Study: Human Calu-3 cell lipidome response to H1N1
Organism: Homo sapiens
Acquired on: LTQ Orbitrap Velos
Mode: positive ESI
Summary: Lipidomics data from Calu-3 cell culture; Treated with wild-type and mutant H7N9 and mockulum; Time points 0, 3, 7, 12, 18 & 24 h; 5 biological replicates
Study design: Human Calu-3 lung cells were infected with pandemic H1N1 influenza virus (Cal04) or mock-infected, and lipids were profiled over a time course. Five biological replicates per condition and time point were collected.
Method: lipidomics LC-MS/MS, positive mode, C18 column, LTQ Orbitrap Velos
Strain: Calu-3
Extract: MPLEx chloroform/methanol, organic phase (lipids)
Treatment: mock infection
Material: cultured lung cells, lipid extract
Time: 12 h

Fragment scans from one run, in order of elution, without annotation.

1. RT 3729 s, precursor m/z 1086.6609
386.2022 9
388.1265 23
390.0905 8
425.9686 17
480.3390 16
507.6695 15
518.4316 7
602.7589 8
639.5820 19
729.3538 22
903.5068 11
918.1995 12
931.7751 8
1013.4866 32
1024.6957 13
1026.5511 19
1027.9181 23
1043.6632 19
1047.3646 9
1050.9581 8
1068.7572 24
1069.6528 100

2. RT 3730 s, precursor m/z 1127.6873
357.1730 3
495.3425 3
544.3923 3
565.5452 4
836.6237 3
844.9945 2
899.6649 8
900.6757 8
901.6244 13
955.5404 5
956.8322 27
957.6729 68
958.5875 3
1011.7180 5
1012.7477 29
1013.7482 100
1051.7457 2
1067.8417 15
1068.7349 16
1069.7258 27
1083.8051 5
1104.0532 4

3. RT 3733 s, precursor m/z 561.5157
91.0533 3
93.0685 10
95.0843 48
97.0999 100
107.0840 9
109.0997 29
111.0788 3
111.1153 35
121.0994 20
123.1152 17
125.1307 5
133.1002 4
135.1148 12
137.1302 6
149.1304 9
163.1459 4
177.1603 2
219.2074 3
263.2335 5
266.2818 10
267.2842 3
312.3217 12

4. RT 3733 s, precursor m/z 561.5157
233.2618 7
235.2613 17
242.8321 10
275.1087 14
281.2508 8
289.2664 62
295.2839 15
307.3463 100
351.2901 7
405.2281 23
463.5618 10
474.3839 16
505.8167 42
511.4290 6
533.2224 9
543.5853 85
544.6137 19

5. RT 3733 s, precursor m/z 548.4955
107.0476 100
112.0740 3
121.0628 4
149.0574 69
163.1091 11
167.0674 10
184.0702 3
205.1193 4
219.1711 4
305.1324 9
306.1369 10
419.3472 2
548.4938 40

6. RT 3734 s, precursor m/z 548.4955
123.0916 25
225.1739 13
265.0511 8
296.1311 39
297.0951 35
308.2148 33
330.8881 100
394.3453 25
439.4370 46
452.3592 43
475.4513 54
490.8562 24
492.0620 57
493.5322 43
505.3680 78
525.2003 27
530.7750 27
531.5307 47
532.1360 30
533.2798 22

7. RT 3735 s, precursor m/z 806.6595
91.0527 8
93.0684 9
95.0840 10
105.0681 7
107.0839 9
109.0998 7
119.0837 7
121.0995 8
138.0890 7
146.9797 15
164.0059 9
184.0703 100
185.0727 6
264.2643 10
278.2797 24
322.3429 8
361.2679 24
387.2837 67
420.3181 14
446.3313 8
492.3748 21
623.4924 8

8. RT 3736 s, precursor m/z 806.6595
361.3647 18
387.2896 30
392.3499 10
415.3358 9
420.3138 100
446.3357 71
464.3896 14
492.4166 43
493.3867 22
550.4828 9
592.5860 11
623.6300 11
626.7529 27
628.7281 8
665.7205 14
683.5712 8
747.5912 73
748.7136 8
763.5875 48
776.9987 11
788.7313 48
789.5170 9

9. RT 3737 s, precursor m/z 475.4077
133.1221 41
233.1901 42
265.1317 33
289.0119 47
323.1995 80
361.9691 64
377.4105 57
441.2384 97
445.3759 17
457.3599 23
465.1469 100

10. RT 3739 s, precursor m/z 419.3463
107.0664 58
131.0004 3
148.9991 64
166.9917 100
219.2715 3
233.2682 2
261.2746 2
275.1482 5
321.3482 2
327.1404 4
345.1091 4

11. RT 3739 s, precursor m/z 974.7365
392.2217 16
546.5802 3
632.6749 36
650.7581 13
794.8773 4
812.7130 4
956.8035 100
957.8593 2
965.1202 2

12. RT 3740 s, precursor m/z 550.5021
314.2632 5
339.0959 4
379.3152 8
439.2642 12
495.2987 100
507.2509 9
533.1437 8
534.1139 6

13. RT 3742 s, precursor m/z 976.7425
392.2331 5
632.6130 3
633.6506 13
634.6941 17
651.7510 4
652.7093 5
918.8031 4
930.8568 2
957.8668 2
958.8517 100
959.8546 4

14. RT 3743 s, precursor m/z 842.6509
184.0777 100
383.1797 10
464.1610 15
487.2857 12
488.2834 5
513.2839 6
516.3364 6
520.6031 16
532.4512 12
543.4881 7
544.4900 12
578.5813 17
591.7047 4
731.5177 8
759.7284 10
764.1261 6
782.4894 9
787.4802 30
816.6584 14
818.7441 10
821.2056 4
824.8813 8

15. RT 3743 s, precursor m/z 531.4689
104.9990 14
109.0990 3
114.8592 3
147.0783 15
149.0575 5
182.0927 3
182.1383 3
182.9739 3
189.0879 11
203.1409 3
204.1418 5
219.1712 11
220.1747 11
233.1862 3
236.1679 5
388.6956 3
398.1185 2
489.4442 4
492.1598 3
513.4986 3
515.4457 3
516.4413 100

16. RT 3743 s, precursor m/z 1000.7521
140.9458 7
184.0716 17
227.1831 7
263.2527 8
264.2624 10
320.0797 6
388.0289 7
390.0293 23
392.1931 100
432.0257 7
470.0385 7
521.5602 7
546.2288 6
964.7824 7
966.3752 8

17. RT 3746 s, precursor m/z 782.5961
93.0686 4
95.0845 9
107.0838 3
109.0996 6
119.0834 2
121.0994 4
135.1151 5
146.9797 15
184.0705 38
264.2643 4
265.2681 3
294.3117 13
337.2712 3
363.2838 10
391.3151 100
392.2873 16
393.3310 7
419.3439 2
420.3204 3
577.5052 3
599.4862 7
723.5186 4

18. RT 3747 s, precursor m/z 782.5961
299.6797 4
363.3680 4
390.3565 14
391.4500 33
392.2924 100
393.1398 7
420.4489 9
442.3544 3
446.3850 8
514.4781 3
599.6300 10
600.6809 10
601.7661 9
602.7917 48
604.7769 5
618.7933 4
619.8135 6
620.7877 24
641.7617 5
723.5725 58
739.5725 3
764.6678 25

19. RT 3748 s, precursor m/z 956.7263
252.2654 15
264.2651 100
265.2687 7
282.2753 14
368.3839 3
602.6153 2
614.6151 4
616.6309 7
632.6255 7

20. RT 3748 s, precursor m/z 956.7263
264.2662 50
368.4167 4
602.6912 7
614.7057 100
616.7226 18
632.6613 98
633.3745 4
794.7578 10

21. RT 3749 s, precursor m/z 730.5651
95.0843 4
97.1001 3
109.0999 3
121.0995 3
135.1151 3
149.1302 2
184.0704 6
265.2485 3
294.3116 7
339.2845 100
364.2564 4
367.3155 28
392.2870 17

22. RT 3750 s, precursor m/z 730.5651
312.0784 8
339.3965 13
392.4316 100
403.4079 9
405.3378 18
440.4594 18
503.5329 62
532.4597 17
549.5419 17
573.3842 6
605.7925 20
674.5990 35
712.7246 57
713.7605 94
728.6656 12

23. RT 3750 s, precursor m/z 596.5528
109.0994 3
137.1305 2
197.1663 2
234.1781 2
266.2805 7
284.2908 40
294.3112 20
312.3214 48
330.3325 4
364.9975 2
391.0352 2
444.3813 2
495.5991 2
560.5673 9
578.5787 100

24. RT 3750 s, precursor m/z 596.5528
339.2304 8
356.1538 4
371.4445 7
390.9720 5
484.5861 3
509.2464 5
540.0472 4
555.5643 2
578.7407 100
580.2087 9
585.0806 3

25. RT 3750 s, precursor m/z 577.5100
93.0686 5
95.0843 63
97.1000 28
107.0847 6
109.0997 45
111.1154 11
121.0995 20
123.1150 22
125.1310 4
135.1149 23
137.1303 10
149.1303 10
151.1456 3
163.1463 5
165.1618 6
212.1376 3
239.2334 10
247.2386 7
265.2490 18
284.2916 4
485.4657 5
577.5097 100

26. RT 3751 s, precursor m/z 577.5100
165.1367 27
205.2511 25
219.0900 46
239.2488 90
287.3062 48
325.0227 50
329.1837 26
341.2195 35
355.3288 36
454.2711 100
490.4716 90
521.3857 31
522.7124 64
547.1586 54
559.3079 62
560.3961 60
568.4765 43

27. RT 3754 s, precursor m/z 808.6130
91.0533 5
93.0685 6
95.0842 15
107.0839 7
109.0997 9
121.0994 11
135.1151 6
146.9796 47
149.1312 5
184.0705 83
250.2484 5
264.2648 11
294.3120 13
363.2843 44
391.3151 11
392.2867 20
417.3305 100
419.3476 7
446.3321 9
603.5142 6
625.5042 16
749.5375 14

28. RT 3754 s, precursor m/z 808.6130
184.0840 3
392.3166 23
417.4485 11
418.3463 2
446.3828 14
625.6823 6
628.7428 7
667.6936 6
749.6074 100
750.6144 3
765.6683 2
790.6772 16

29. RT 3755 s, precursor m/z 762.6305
184.0427 100
184.9149 4
294.3342 16
309.3307 2
322.2919 3
366.9597 6
509.5927 2
510.3034 6
524.5356 3
533.5304 2
551.2581 3
581.5721 2
616.6052 12
617.7648 15
637.2256 4
638.5778 5
639.7305 5
640.3524 3
642.6697 3
664.9117 5
688.5789 2
744.5896 4

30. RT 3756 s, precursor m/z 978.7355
372.4232 4
374.3024 5
392.2496 4
492.6569 6
545.4659 4
574.5853 5
607.2841 4
669.6095 4
676.3021 6
696.6444 7
697.5249 15
714.4948 4
725.5341 11
795.5741 6
796.6641 27
855.6595 16
908.2151 4
915.6228 6
959.8933 18
960.8588 46
961.7488 4
978.7466 100

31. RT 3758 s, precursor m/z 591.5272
95.0843 16
97.0999 9
109.0997 14
111.1154 4
121.0996 5
123.1152 7
135.1149 5
137.1306 3
149.1304 3
151.1461 2
165.1617 2
239.2333 5
247.2381 1
253.2488 2
261.2537 2
265.2489 3
279.2643 8
347.1712 1
385.2236 5
441.2853 3
535.3263 2
591.5252 100

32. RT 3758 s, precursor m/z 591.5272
123.1185 16
147.0840 19
151.1020 18
247.2123 19
248.1665 39
253.2903 24
265.2830 100
266.2753 23
277.2890 18
279.3006 68
280.3476 68
309.2083 41
322.3498 20
327.3669 38
335.2862 40
337.0950 16
351.2919 26
442.4448 29
517.6310 47
535.4084 17
561.4220 15
573.4206 58

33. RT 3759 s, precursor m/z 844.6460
184.0713 98
265.1104 7
397.3363 7
490.4200 7
519.8671 6
525.3303 8
540.3207 7
552.4259 7
558.8190 10
562.4500 15
580.5936 6
642.0236 7
677.6035 8
684.4550 6
721.6919 7
769.8063 7
785.6162 100
787.7666 7
801.8080 6
826.7032 14
835.6115 12
837.7330 10

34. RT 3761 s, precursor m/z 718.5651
165.0943 2
179.1599 4
183.9977 100
339.3468 3
377.4166 2
397.2796 3
427.7960 4
478.5498 2
588.6262 3
644.0499 3
658.5802 3

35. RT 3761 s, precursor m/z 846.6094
95.0842 3
120.9646 18
146.9797 41
164.0061 30
184.0707 100
185.0743 10
186.0750 8
387.2848 3
397.3627 8
463.2148 3
499.3079 3
517.3220 2
641.5771 15
661.6024 3
663.5600 41
683.5886 12
705.5696 62
723.5781 2
787.5505 57
803.5456 7

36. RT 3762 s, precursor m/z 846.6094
492.5173 2
705.6890 12
723.4868 4
772.1422 2
787.6136 100
788.8398 3
803.6848 23
816.6405 3

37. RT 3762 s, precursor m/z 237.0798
116.9664 82
134.9767 10
152.9870 3
195.0331 100
237.0796 7

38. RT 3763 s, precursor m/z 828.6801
184.0250 100
184.9825 18
186.1225 4
362.4171 2
513.4485 2
521.5242 2
546.6462 2
592.7795 2
643.5798 3
645.8162 3
685.7578 4
686.5851 7
687.7792 45
688.6809 2
705.6809 3
740.7604 3
741.4574 3
785.7296 4
793.1429 2
810.6597 12

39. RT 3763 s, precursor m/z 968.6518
93.9471 6
105.0793 6
184.0704 100
261.2043 6
294.2188 11
328.9485 6
380.8944 6
392.1936 53
464.9380 7
485.2260 6
505.1007 7
540.1031 7
557.4719 7
702.4153 7
740.3580 7
773.2719 7
831.1335 6
885.1400 6
900.0441 8
911.9739 7

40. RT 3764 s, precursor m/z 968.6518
364.3254 15
392.2441 100
532.4797 23
565.5688 14
630.4033 25
686.2775 21
707.6857 23
828.6116 14
853.6914 14
882.0568 15
897.3004 14
908.6869 53
909.7896 14
910.8253 16
911.6415 13
912.6635 20
923.1619 14
931.6396 13
941.7888 22
950.0074 34
950.7805 47
959.8289 16

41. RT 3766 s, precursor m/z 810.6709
184.0706 8
252.2651 20
264.2648 100
282.2751 10
366.3677 2
384.3783 3
618.6097 3
630.6091 14
632.6249 7
648.6192 4

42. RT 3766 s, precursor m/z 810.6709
264.2546 3
384.4261 2
618.6891 6
630.6346 100
631.3144 3
632.6440 10
648.6357 46

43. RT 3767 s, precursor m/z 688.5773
95.0844 90
96.0872 23
97.1001 32
101.0450 18
109.0997 77
111.1148 20
121.0988 33
123.1143 25
133.0837 29
184.0694 47
325.2714 42
330.9560 36
341.3014 100
341.3998 17
343.0076 17
345.0111 23
349.3430 19
350.3497 23
357.0647 25
360.0221 21
361.0216 36
632.4661 29

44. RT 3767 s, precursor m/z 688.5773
209.1869 5
247.2617 16
251.2515 7
265.3158 25
279.7070 6
303.0467 5
319.2810 5
320.2905 5
322.2687 5
331.3618 34
344.0999 5
347.0799 9
349.3933 48
350.4221 10
388.2393 10
405.4162 100
472.3546 5
577.6216 12
595.2803 5
614.7708 7
627.6669 10
629.4324 20

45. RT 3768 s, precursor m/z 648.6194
95.0844 4
109.0998 3
121.0996 3
135.1150 3
247.2389 2
252.2652 26
264.2649 100
265.2682 2
280.2599 10
282.2752 24
289.2486 5
290.2521 5
298.2703 3
341.3006 5
342.3040 5
363.2841 2
364.2878 2
366.3676 2
384.3782 4
618.6089 4
630.6091 16
648.6196 19

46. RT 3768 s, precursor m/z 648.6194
264.2185 6
282.2458 4
384.3530 7
426.3401 5
618.6386 16
630.6439 100

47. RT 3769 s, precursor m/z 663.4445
149.1740 4
221.1320 5
247.2137 6
266.2594 6
284.3477 6
322.3176 9
323.3366 8
353.3917 5
406.4814 5
551.5507 9
570.6470 8
589.0149 14
589.8091 5
606.6613 5
607.5084 100
626.6951 7
628.3082 4
644.7963 7
646.2009 7

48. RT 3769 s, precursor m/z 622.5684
252.2611 5
272.3150 3
274.1481 2
300.2531 4
337.1298 3
354.2927 6
378.3322 3
434.2285 3
475.3562 2
509.2450 6
512.4651 2
562.4808 5
564.2844 5
566.4071 11
576.5778 6
592.6832 12
603.8188 4
604.6423 100
605.5314 21
616.8441 2

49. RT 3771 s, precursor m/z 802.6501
184.0581 100
184.9999 28
186.0226 16
362.2764 3
516.6683 3
520.5144 2
743.6620 3
759.6752 3
784.7495 4

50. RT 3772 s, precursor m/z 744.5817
183.9452 100
280.9539 4
308.1891 3
326.3199 3
355.1810 3
367.3420 2
406.4218 4
503.0797 3
504.3426 12
603.6049 11
669.5957 3
684.4921 29
685.5452 5
689.5674 2
707.7407 2
725.8944 8
726.6278 3
727.8068 3

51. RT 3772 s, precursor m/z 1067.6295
184.0696 2
330.9569 5
388.0239 3
389.0278 3
390.0291 23
391.0354 3
787.3205 18
843.3817 82
899.4440 99
906.8247 2
955.5063 100
1011.5652 17

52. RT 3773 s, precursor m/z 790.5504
184.0445 100
185.1236 9
225.1012 10
295.3465 31
348.3354 12
349.2601 23
377.7725 9
448.5213 16
489.2844 10
506.5151 19
606.8092 15
650.7155 10
657.4683 19
667.7068 70
691.6157 18
731.4327 18
732.7491 12
734.1096 33
735.3555 77
748.4730 48
761.7317 17
763.3390 23

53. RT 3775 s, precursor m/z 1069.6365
128.9541 4
184.0693 6
184.9722 4
213.0222 4
233.2617 4
390.0266 6
395.3823 4
411.3702 5
631.5819 5
636.8167 5
654.9019 4
788.3067 6
789.3185 6
843.3773 6
844.3838 36
845.3862 69
900.4496 33
901.4504 79
938.1279 4
956.5116 26
957.5126 100
1013.5751 23

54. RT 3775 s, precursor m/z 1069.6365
956.5906 5
957.6073 15
1012.8524 18
1013.6287 100
1014.5996 3

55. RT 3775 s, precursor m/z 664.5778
184.0703 3
289.3220 3
290.2465 4
309.3546 2
310.3863 3
311.3755 5
312.3756 6
338.3917 2
341.3344 13
342.3323 17
363.3793 6
552.5254 12
553.4705 13
608.4695 20
609.4286 100
610.2778 3
619.6456 3
620.8526 3
630.6813 74
647.6266 31
648.6610 79
657.0461 3

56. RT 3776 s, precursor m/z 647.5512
93.0688 4
95.0843 13
97.1000 5
109.0998 9
123.1150 7
135.1148 4
163.1456 7
165.1616 4
177.1612 12
187.1450 4
191.1761 8
201.1607 4
261.2538 4
264.2646 13
265.2685 9
271.2384 16
289.2486 100
341.3004 86
345.2738 11
363.2844 44
629.5389 11
647.5452 19

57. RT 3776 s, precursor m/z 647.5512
271.2375 3
289.2249 15
341.2882 25
345.2503 9
363.2741 17
555.5541 3
617.7267 3
629.5685 100
630.3849 4

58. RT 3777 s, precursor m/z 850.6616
124.9982 3
184.0707 88
850.6630 100

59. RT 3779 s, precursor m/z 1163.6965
389.1726 37
437.4008 25
532.5759 24
560.4343 20
572.2197 25
591.3985 20
660.0459 17
677.9272 21
731.3929 16
796.8040 23
798.5377 17
864.3973 26
904.1060 19
1001.9623 23
1031.0946 16
1067.8888 21
1075.9250 21
1085.5659 23
1115.6581 30
1129.4071 24
1145.8525 100
1154.8593 39

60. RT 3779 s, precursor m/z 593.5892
309.3225 23
310.3062 100
327.3325 30

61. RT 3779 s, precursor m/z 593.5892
309.3014 100
310.3485 44
311.2183 7
312.1869 4
327.3246 23
328.3521 2
337.2318 7
575.7160 3
576.7578 5
582.3777 2

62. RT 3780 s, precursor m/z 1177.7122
462.4165 22
464.4937 24
465.4174 24
491.4510 21
552.4279 25
568.3658 29
573.6207 18
574.4114 20
589.4551 22
668.7207 27
830.9811 29
849.4459 31
884.2858 28
905.5481 24
910.1544 23
1004.1511 18
1023.8728 18
1049.5804 29
1074.1113 17
1091.0449 43
1101.9073 25
1159.7155 100

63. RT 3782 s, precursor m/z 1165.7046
374.0846 22
513.5620 30
547.2780 27
575.1241 35
655.5911 22
660.5822 22
667.4142 35
699.6116 37
885.5022 39
932.8558 25
947.7471 37
955.5730 51
1003.6240 100
1023.7886 33
1067.7056 33
1068.6082 41
1077.5406 26
1105.6128 42
1139.5046 38
1147.0165 66
1148.0723 44
1149.0516 57
